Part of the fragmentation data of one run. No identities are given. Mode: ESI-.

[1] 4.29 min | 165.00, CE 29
strong (>15%):
73.98, 74.92, 92.96, 100.90, 120.92, 132.88, 135.87, 136.93, 146.82, 148.93, 165.01
weak (<15%):
59.72, 60.74, 75.94, 83.89, 84.88, 86.75, 91.73, 99.69, 101.84, 117.89, 118.85, 119.88, 132.06, 133.99, 135.06, 148.10, 149.89

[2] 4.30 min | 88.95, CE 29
strong (>15%):
88.79
weak (<15%):
74.87, 75.88

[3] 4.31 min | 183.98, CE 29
strong (>15%):
88.84, 90.13, 90.80, 91.80, 114.71, 120.73, 132.78, 138.97, 140.09, 141.04, 145.88, 146.91, 154.05, 164.95, 165.90
weak (<15%):
68.81, 92.87, 101.80, 119.84, 122.91, 123.85, 133.75, 135.04, 144.72, 151.93, 152.89, 154.86, 163.70

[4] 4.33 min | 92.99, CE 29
strong (>15%):
92.76

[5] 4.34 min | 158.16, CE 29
strong (>15%):
157.06, 158.07

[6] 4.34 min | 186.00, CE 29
strong (>15%):
90.83, 91.76, 92.75, 115.92, 116.91, 121.86, 123.94, 124.96, 141.05, 146.84, 147.97, 165.82, 166.85, 167.96
weak (<15%):
88.80, 89.69, 114.82, 121.14, 122.82, 135.80, 140.17, 141.87, 142.97, 146.01, 148.88, 153.96, 154.96, 165.04

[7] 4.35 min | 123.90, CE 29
strong (>15%):
61.69, 79.59, 104.92, 123.82
weak (<15%):
59.76, 78.50, 90.83, 91.89, 92.90, 103.90, 105.87

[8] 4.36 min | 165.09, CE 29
strong (>15%):
73.66, 74.74, 92.73, 99.92, 100.87, 101.97, 121.00, 132.88, 133.79, 135.95, 136.86, 146.72, 148.92, 164.88
weak (<15%):
59.80, 73.05, 75.80, 84.90, 86.85, 102.79, 117.96, 119.24, 120.11, 121.93, 131.86, 134.95, 137.94, 149.85

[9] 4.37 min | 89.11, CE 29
strong (>15%):
88.80
weak (<15%):
70.93, 74.97

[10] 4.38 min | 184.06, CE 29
strong (>15%):
68.74, 88.86, 89.73, 90.70, 92.72, 114.79, 119.91, 120.90, 123.07, 123.87, 132.90, 133.84, 138.98, 139.85, 140.94, 145.89, 147.03, 152.91, 154.94, 164.73, 165.91, 166.89
weak (<15%):
91.82, 115.82, 131.69, 134.93, 135.97, 145.13

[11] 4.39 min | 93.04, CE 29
strong (>15%):
92.73
weak (<15%):
59.89, 71.90, 72.92

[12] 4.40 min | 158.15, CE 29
strong (>15%):
157.12, 158.11

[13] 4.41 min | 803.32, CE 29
strong (>15%):
771.38
weak (<15%):
772.37

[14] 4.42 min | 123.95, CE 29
strong (>15%):
61.69, 79.70, 104.96, 123.95
weak (<15%):
59.76, 60.66, 79.02, 90.68, 92.04, 92.75, 96.87, 103.82, 105.89

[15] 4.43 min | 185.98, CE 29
strong (>15%):
90.86, 91.91, 92.89, 116.94, 121.89, 124.01, 124.92, 140.98, 146.92, 147.86, 148.96, 165.71, 166.89, 167.95
weak (<15%):
89.90, 103.91, 111.17, 114.96, 115.91, 122.77, 134.93, 141.89, 145.95, 153.82, 154.90, 157.01, 168.79, 186.07

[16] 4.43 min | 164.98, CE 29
strong (>15%):
73.73, 74.81, 92.73, 100.86, 101.90, 120.95, 132.89, 135.93, 136.92, 146.78, 148.97, 164.93
weak (<15%):
60.79, 73.05, 75.80, 83.77, 84.89, 86.91, 102.90, 114.79, 118.30, 118.93, 119.85, 131.84, 133.91, 135.25, 146.02, 149.87

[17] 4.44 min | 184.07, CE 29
strong (>15%):
88.75, 89.81, 91.82, 92.98, 114.99, 120.82, 122.86, 132.76, 138.95, 139.89, 140.95, 145.00, 145.95, 147.06, 163.93, 164.97, 166.04
weak (<15%):
90.87, 115.90, 119.90, 121.87, 123.71, 131.99, 147.97, 152.88, 153.95, 154.99, 155.83

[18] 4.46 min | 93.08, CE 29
strong (>15%):
92.74
weak (<15%):
71.90

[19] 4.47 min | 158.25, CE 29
strong (>15%):
156.91, 157.98

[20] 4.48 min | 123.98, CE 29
strong (>15%):
61.76, 79.60, 90.75, 104.77, 123.83
weak (<15%):
59.77, 91.86, 92.93, 103.88, 108.95

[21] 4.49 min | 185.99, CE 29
strong (>15%):
90.74, 91.74, 123.93, 124.96, 146.92, 147.92, 165.89, 166.86, 167.98
weak (<15%):
89.83, 92.82, 102.92, 115.86, 116.96, 121.94, 122.97, 134.79, 135.94, 139.90, 140.96, 142.00, 145.82, 148.99, 152.98, 153.94, 155.04, 165.26, 186.15

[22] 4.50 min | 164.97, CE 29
strong (>15%):
73.81, 74.76, 92.96, 100.86, 101.77, 120.78, 132.81, 135.85, 136.87, 146.96, 148.82, 164.92
weak (<15%):
59.89, 60.88, 75.93, 83.28, 86.84, 90.90, 91.95, 99.78, 102.87, 117.86, 121.81, 131.73, 133.96, 135.12, 145.97, 150.07

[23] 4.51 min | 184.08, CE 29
strong (>15%):
88.77, 90.78, 120.79, 138.78, 140.96, 146.13, 146.92, 152.73, 164.99, 165.94
weak (<15%):
68.63, 89.76, 91.83, 92.83, 110.94, 119.73, 122.82, 123.92, 131.92, 133.10, 134.07, 139.93, 145.03, 148.03, 154.14, 154.91, 170.84, 184.47

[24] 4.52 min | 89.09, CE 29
strong (>15%):
88.74
weak (<15%):
70.93

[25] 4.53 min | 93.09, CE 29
strong (>15%):
92.81
weak (<15%):
91.91

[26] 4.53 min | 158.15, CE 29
strong (>15%):
157.97
weak (<15%):
112.99

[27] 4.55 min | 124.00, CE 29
strong (>15%):
61.82, 79.64, 104.85, 123.77
weak (<15%):
59.85, 60.51, 90.75, 91.82, 92.88, 96.99, 103.71, 105.84

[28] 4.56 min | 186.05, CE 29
strong (>15%):
89.93, 90.85, 91.85, 92.93, 115.75, 121.84, 122.83, 123.77, 124.99, 134.70, 141.00, 145.88, 147.01, 147.94, 154.95, 166.13, 166.82, 167.96
weak (<15%):
87.86, 88.83, 116.90, 135.83, 142.06, 148.92, 153.74, 164.94, 170.81, 186.22

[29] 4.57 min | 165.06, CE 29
strong (>15%):
73.73, 74.80, 92.69, 100.87, 101.90, 102.97, 120.84, 132.95, 133.89, 136.03, 136.95, 146.92, 148.92, 164.98
weak (<15%):
60.74, 82.86, 84.03, 86.92, 91.85, 99.95, 118.01, 118.99, 122.05, 131.76, 135.12, 138.09, 145.86, 149.99

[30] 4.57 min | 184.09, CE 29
strong (>15%):
88.86, 90.84, 91.85, 120.87, 122.78, 123.79, 138.82, 146.03, 146.98, 154.22, 154.86, 164.95, 166.03
weak (<15%):
87.74, 89.63, 92.74, 110.81, 114.88, 115.84, 119.75, 122.02, 132.91, 134.99, 139.89, 140.81, 144.97, 153.02, 170.74

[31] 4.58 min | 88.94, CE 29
strong (>15%):
88.80
weak (<15%):
70.90

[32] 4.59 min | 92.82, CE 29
strong (>15%):
92.85
weak (<15%):
61.93, 71.90

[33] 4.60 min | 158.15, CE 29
strong (>15%):
158.15
weak (<15%):
112.86

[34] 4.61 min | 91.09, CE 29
strong (>15%):
90.75
weak (<15%):
70.98

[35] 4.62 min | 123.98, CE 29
strong (>15%):
61.67, 79.55, 104.92, 123.91
weak (<15%):
59.79, 80.97, 90.83, 91.95, 92.91, 103.91, 105.95, 120.52

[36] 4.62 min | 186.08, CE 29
strong (>15%):
90.88, 91.85, 92.89, 115.78, 121.74, 122.87, 123.91, 124.99, 140.92, 146.82, 147.89, 148.90, 165.96, 166.89, 167.85, 185.97
weak (<15%):
88.63, 103.94, 109.85, 114.91, 116.97, 134.86, 142.06, 145.91, 152.93, 153.76, 154.90, 169.02

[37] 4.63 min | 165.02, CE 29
strong (>15%):
73.86, 74.79, 92.89, 99.77, 100.91, 101.72, 120.71, 132.93, 135.88, 136.87, 146.89, 148.93, 165.03
weak (<15%):
59.82, 60.83, 75.93, 83.52, 86.80, 102.77, 103.79, 117.90, 119.79, 121.91, 131.64, 133.92, 134.74, 137.80, 149.98

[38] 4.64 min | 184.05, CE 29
strong (>15%):
88.76, 89.75, 90.76, 91.79, 119.76, 120.73, 122.84, 123.93, 138.87, 139.92, 140.98, 146.03, 147.14, 153.90, 164.43, 165.14, 165.97
weak (<15%):
68.81, 92.89, 114.97, 115.90, 121.91, 132.95, 145.10, 147.97, 150.86, 154.84, 170.86

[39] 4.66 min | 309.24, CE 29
strong (>15%):
291.18
weak (<15%):
211.11, 292.23

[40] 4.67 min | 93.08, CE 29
strong (>15%):
92.74
weak (<15%):
71.93

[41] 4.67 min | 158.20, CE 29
strong (>15%):
158.07
weak (<15%):
111.87, 112.95, 114.29, 114.99

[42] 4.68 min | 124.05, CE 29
strong (>15%):
61.79, 79.76, 104.81, 123.77
weak (<15%):
59.87, 79.09, 90.78, 91.74, 92.96, 96.98, 103.74, 105.75

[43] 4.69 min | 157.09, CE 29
strong (>15%):
156.94
weak (<15%):
112.84, 139.07

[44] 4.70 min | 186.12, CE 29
strong (>15%):
90.74, 91.82, 92.82, 115.92, 116.97, 123.86, 124.95, 140.90, 146.96, 147.86, 166.07, 166.95, 168.06, 186.04
weak (<15%):
89.85, 104.00, 110.78, 115.13, 121.77, 122.95, 134.36, 135.10, 136.12, 145.89, 149.03, 155.07, 156.03, 169.02

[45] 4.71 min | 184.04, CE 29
strong (>15%):
88.83, 91.72, 120.94, 123.89, 138.92, 140.88, 145.91, 146.85, 152.96, 164.93, 165.87
weak (<15%):
68.71, 89.78, 90.87, 114.88, 115.82, 120.24, 122.98, 131.95, 132.88, 133.98, 139.92, 144.91, 147.97, 154.90, 166.98, 170.91, 184.07

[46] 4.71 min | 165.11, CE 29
strong (>15%):
73.77, 74.89, 86.79, 92.88, 99.75, 100.80, 101.88, 102.76, 120.91, 132.83, 133.78, 135.82, 136.81, 147.00, 148.97, 165.07
weak (<15%):
60.82, 75.82, 83.84, 92.00, 117.82, 119.05, 119.80, 131.84, 135.12, 137.95, 146.35, 149.89

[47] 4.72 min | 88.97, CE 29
strong (>15%):
88.84
weak (<15%):
70.89

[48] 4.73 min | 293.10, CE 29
strong (>15%):
221.04, 235.98

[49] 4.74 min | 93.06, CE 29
strong (>15%):
92.78

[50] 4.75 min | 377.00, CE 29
strong (>15%):
293.12, 315.08
weak (<15%):
358.90

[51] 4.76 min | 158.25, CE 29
strong (>15%):
158.03
weak (<15%):
112.02, 112.85, 114.81

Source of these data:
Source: Nicotiana tabacum
Preparation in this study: Lyophilized leaf (6 mg) extracted in methanol with recovery standards on a MicroLab STAR system; split for LC and GC. LC-MS on Thermo LTQ in positive and negative ion modes.
This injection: strain: White Burley; material: leaf; method: LC-MS negative ion mode, Thermo LTQ
Dataset: M-CMV infected Nicotiana tabacum
